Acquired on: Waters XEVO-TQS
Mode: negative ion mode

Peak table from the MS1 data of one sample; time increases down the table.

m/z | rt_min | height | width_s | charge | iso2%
255.182 | 13.72 | 9.9e5 | 18 | - | -
336.740 | 13.72 | 8.2e5 | 18 | - | -
132.966 | 13.72 | 6.7e5 | 34 | - | -
121.826 | 13.72 | 4.7e5 | 13 | - | -
96.729 | 13.72 | 4.4e5 | 29 | - | -
217.155 | 13.76 | 2.3e6 | 13 | - | -
217.027 | 13.76 | 1.5e6 | 45 | - | -
200.765 | 13.76 | 1.4e6 | 16 | - | -
216.642 | 13.76 | 1.3e6 | 32 | - | -
216.707 | 13.76 | 1.2e6 | 42 | - | -
174.837 | 13.76 | 1.0e6 | 24 | - | -
174.133 | 13.76 | 5.3e5 | 29 | - | -
95.769 | 13.76 | 5.2e5 | 32 | - | -
220.996 | 13.76 | 4.8e5 | 18 | - | -
174.581 | 13.81 | 1.3e6 | 13 | - | -
155.054 | 13.81 | 1.2e6 | 45 | - | -
96.089 | 13.81 | 6.7e5 | 13 | - | -
94.680 | 13.85 | 2.0e6 | 13 | - | -
119.073 | 13.85 | 1.2e6 | 32 | - | -
232.903 | 13.85 | 1.0e6 | 21 | - | -
175.221 | 13.85 | 9.9e5 | 97 | - | -
196.668 | 13.85 | 9.6e5 | 45 | - | -
167.218 | 13.90 | 1.2e6 | 13 | - | -
118.945 | 13.90 | 1.2e6 | 13 | - | -
140.777 | 13.90 | 1.1e6 | 32 | - | -
233.160 | 13.90 | 1.0e6 | 26 | - | -
194.876 | 13.90 | 9.3e5 | 13 | - | -
173.813 | 13.90 | 7.6e5 | 34 | - | -
175.157 | 13.90 | 7.3e5 | 21 | - | -
174.645 | 13.90 | 6.5e5 | 13 | - | -
208.832 | 13.90 | 6.5e5 | 24 | - | -
304.732 | 13.90 | 6.0e5 | 29 | - | -
72.720 | 13.90 | 4.6e5 | 18 | - | -
158.960 | 13.90 | 4.5e5 | 24 | - | -
166.450 | 13.94 | 2.6e6 | 13 | - | -
134.311 | 13.94 | 1.2e6 | 29 | - | -
336.676 | 13.94 | 7.2e5 | 32 | - | -
209.152 | 13.94 | 6.8e5 | 45 | - | -
196.796 | 13.94 | 6.1e5 | 21 | - | -
200.958 | 13.94 | 5.9e5 | 32 | - | -
95.256 | 13.98 | 1.8e6 | 16 | - | -
216.771 | 13.98 | 1.5e6 | 21 | - | -
216.899 | 13.98 | 1.5e6 | 24 | - | -
154.478 | 13.98 | 8.7e5 | 45 | - | -
195.132 | 13.98 | 7.0e5 | 24 | - | -
337.124 | 13.98 | 5.1e5 | 24 | - | -
105.756 | 13.98 | 4.7e5 | 24 | - | -
304.988 | 13.98 | 4.2e5 | 34 | - | -
116.704 | 14.03 | 3.0e6 | 13 | - | -
117.153 | 14.03 | 1.9e6 | 11 | - | -
175.029 | 14.03 | 1.5e6 | 21 | - | -
195.196 | 14.03 | 1.2e6 | 16 | - | -
164.978 | 14.03 | 7.4e5 | 40 | - | -
256.847 | 14.03 | 4.9e5 | 24 | - | -
61.963 | 14.03 | 4.8e5 | 11 | - | -
172.532 | 14.07 | 2.4e6 | 11 | - | -
157.039 | 14.07 | 8.7e5 | 42 | - | -
169.075 | 14.07 | 6.3e5 | 42 | - | -
156.271 | 14.07 | 5.2e5 | 40 | - | -
267.025 | 14.07 | 4.9e5 | 32 | - | -
283.158 | 14.07 | 4.6e5 | 26 | - | -
141.353 | 14.07 | 4.5e5 | 21 | - | -
178.550 | 14.07 | 3.2e5 | 40 | - | -
173.108 | 14.12 | 2.6e6 | 18 | - | -
140.905 | 14.12 | 1.5e6 | 13 | - | -
174.901 | 14.12 | 1.1e6 | 71 | - | -
155.246 | 14.16 | 1.8e6 | 21 | - | -
61.835 | 14.16 | 6.1e5 | 21 | - | -
140.521 | 14.16 | 5.9e5 | 13 | - | -
167.987 | 14.16 | 4.6e5 | 24 | - | -
117.025 | 14.20 | 2.5e6 | 13 | - | -
154.990 | 14.20 | 2.4e6 | 11 | - | -
172.596 | 14.20 | 2.3e6 | 16 | - | -
116.897 | 14.20 | 1.9e6 | 29 | - | -
154.798 | 14.20 | 1.5e6 | 18 | - | -
167.346 | 14.20 | 1.3e6 | 16 | - | -
140.585 | 14.20 | 1.2e6 | 21 | - | -
141.289 | 14.20 | 1.1e6 | 34 | - | -
140.713 | 14.20 | 9.2e5 | 16 | - | -
174.645 | 14.20 | 8.3e5 | 16 | - | -
232.519 | 14.20 | 7.0e5 | 29 | - | -
217.219 | 14.25 | 1.9e6 | 16 | - | -
154.926 | 14.25 | 1.1e6 | 16 | - | -
105.692 | 14.25 | 1.0e6 | 11 | - | -
154.542 | 14.25 | 9.9e5 | 34 | - | -
83.156 | 14.25 | 7.4e5 | 16 | - | -
156.847 | 14.25 | 4.9e5 | 13 | - | -
304.604 | 14.25 | 3.7e5 | 26 | - | -
116.961 | 14.29 | 2.2e6 | 26 | - | -
233.031 | 14.29 | 1.4e6 | 32 | - | -
174.965 | 14.29 | 1.4e6 | 42 | - | -
232.967 | 14.29 | 1.2e6 | 40 | - | -
94.424 | 14.29 | 9.4e5 | 26 | - | -
169.203 | 14.29 | 4.0e5 | 16 | - | -
194.940 | 14.33 | 9.8e5 | 24 | - | -
137.768 | 14.33 | 5.6e5 | 18 | - | -
210.817 | 14.33 | 5.5e5 | 37 | - | -
217.155 | 14.38 | 2.2e6 | 11 | - | -
216.899 | 14.38 | 1.2e6 | 18 | - | -
175.093 | 14.38 | 1.2e6 | 16 | - | -
194.555 | 14.38 | 7.1e5 | 26 | - | -
259.151 | 14.38 | 5.1e5 | 13 | - | -
166.706 | 14.42 | 1.8e6 | 11 | - | -
217.091 | 14.42 | 1.6e6 | 18 | - | -
196.860 | 14.42 | 8.1e5 | 47 | - | -
148.908 | 14.42 | 7.4e5 | 26 | - | -
201.150 | 14.42 | 6.2e5 | 21 | - | -
165.042 | 14.42 | 4.9e5 | 24 | - | -
196.476 | 14.42 | 4.1e5 | 26 | - | -
216.835 | 14.47 | 2.0e6 | 21 | - | -
122.082 | 14.47 | 8.5e5 | 34 | - | -
66.125 | 14.47 | 6.8e5 | 34 | - | -
163.825 | 14.47 | 6.6e5 | 26 | - | -
191.034 | 14.47 | 4.1e5 | 21 | - | -
216.578 | 14.51 | 1.2e6 | 34 | - | -
208.704 | 14.51 | 1.1e6 | 21 | - | -
267.346 | 14.51 | 1.1e6 | 13 | - | -
220.676 | 14.51 | 9.4e5 | 29 | - | -
267.154 | 14.51 | 7.0e5 | 45 | - | -
175.285 | 14.51 | 6.3e5 | 18 | - | -
166.194 | 14.51 | 5.5e5 | 18 | - | -
196.668 | 14.51 | 5.0e5 | 13 | - | -
117.089 | 14.55 | 2.2e6 | 13 | - | -
154.670 | 14.55 | 1.6e6 | 29 | - | -
286.743 | 14.55 | 1.0e6 | 26 | - | -
220.612 | 14.55 | 9.2e5 | 40 | - | -
178.614 | 14.55 | 5.3e5 | 24 | - | -
174.773 | 14.60 | 1.4e6 | 24 | - | -
65.805 | 14.60 | 6.3e5 | 26 | - | -
216.386 | 14.60 | 4.4e5 | 26 | - | -
173.108 | 14.64 | 3.5e6 | 26 | - | -
140.521 | 14.64 | 1.7e6 | 13 | - | -
232.903 | 14.64 | 1.4e6 | 21 | - | -
174.837 | 14.64 | 1.0e6 | 37 | - | -
233.096 | 14.64 | 9.1e5 | 16 | - | -
173.300 | 14.69 | 1.7e6 | 21 | - | -
155.118 | 14.69 | 1.2e6 | 29 | - | -
140.841 | 14.69 | 1.2e6 | 42 | - | -
140.713 | 14.69 | 1.1e6 | 18 | - | -
172.340 | 14.69 | 1.1e6 | 26 | - | -
174.069 | 14.69 | 4.9e5 | 13 | - | -
337.060 | 14.73 | 1.6e6 | 11 | - | -
233.031 | 14.73 | 1.5e6 | 29 | - | -
122.146 | 14.73 | 9.3e5 | 18 | - | -
165.170 | 14.73 | 9.2e5 | 18 | - | -
119.265 | 14.73 | 8.1e5 | 13 | - | -
155.182 | 14.77 | 2.4e6 | 21 | - | -
155.054 | 14.77 | 1.9e6 | 21 | - | -
232.647 | 14.77 | 1.8e6 | 21 | - | -
154.734 | 14.77 | 1.7e6 | 66 | - | -
194.812 | 14.77 | 1.2e6 | 26 | - | -
160.944 | 14.77 | 5.3e5 | 26 | - | -
172.788 | 14.82 | 3.9e6 | 47 | - | -
265.297 | 14.82 | 2.7e6 | 8 | - | -
172.660 | 14.82 | 2.6e6 | 34 | - | -
265.169 | 14.82 | 2.6e6 | 18 | - | -
264.913 | 14.82 | 2.1e6 | 11 | - | -
173.236 | 14.82 | 2.1e6 | 40 | - | -
172.532 | 14.82 | 1.9e6 | 47 | - | -
264.657 | 14.82 | 1.7e6 | 13 | - | -
264.721 | 14.82 | 1.5e6 | 18 | - | -
178.806 | 14.82 | 1.1e6 | 37 | - | -
175.221 | 14.82 | 6.5e5 | 26 | - | -
292.633 | 14.86 | 4.1e6 | 16 | - | -
292.569 | 14.86 | 3.9e6 | 18 | - | -
325.537 | 14.86 | 3.9e6 | 13 | - | -
396.722 | 14.86 | 3.9e6 | 21 | - | -
293.529 | 14.86 | 3.7e6 | 21 | - | -
254.990 | 14.86 | 3.4e6 | 11 | - | -
255.118 | 14.86 | 3.4e6 | 18 | - | -
255.310 | 14.86 | 3.0e6 | 16 | - | -
352.616 | 14.86 | 2.9e6 | 8 | - | -
325.409 | 14.86 | 2.7e6 | 16 | - | -
167.218 | 14.86 | 2.1e6 | 18 | - | -
255.374 | 14.86 | 1.7e6 | 26 | - | -
179.126 | 14.86 | 1.6e6 | 18 | - | -
116.512 | 14.86 | 1.6e6 | 18 | - | -
266.769 | 14.86 | 1.4e6 | 16 | - | -
179.254 | 14.86 | 1.2e6 | 16 | - | -
294.937 | 14.86 | 9.4e5 | 16 | - | -
179.318 | 14.86 | 8.7e5 | 16 | - | -
336.676 | 14.86 | 7.3e5 | 29 | - | -
233.224 | 14.86 | 6.7e5 | 34 | - | -
167.154 | 14.91 | 3.9e6 | 18 | - | -
172.724 | 14.91 | 3.7e6 | 18 | - | -
167.026 | 14.91 | 3.1e6 | 11 | - | -
166.898 | 14.91 | 2.1e6 | 11 | - | -
155.246 | 14.91 | 1.9e6 | 18 | - | -
166.642 | 14.91 | 1.7e6 | 29 | - | -
304.796 | 14.91 | 1.0e6 | 21 | - | -
154.414 | 14.91 | 8.6e5 | 47 | - | -
156.911 | 14.91 | 8.0e5 | 34 | - | -
166.514 | 14.91 | 7.6e5 | 37 | - | -
209.152 | 14.91 | 6.6e5 | 42 | - | -
172.980 | 14.95 | 3.3e6 | 40 | - | -
172.852 | 14.95 | 3.3e6 | 55 | - | -
172.596 | 14.95 | 3.0e6 | 24 | - | -
172.404 | 14.95 | 1.4e6 | 26 | - | -
194.748 | 14.95 | 1.2e6 | 32 | - | -
173.364 | 14.95 | 1.2e6 | 21 | - | -
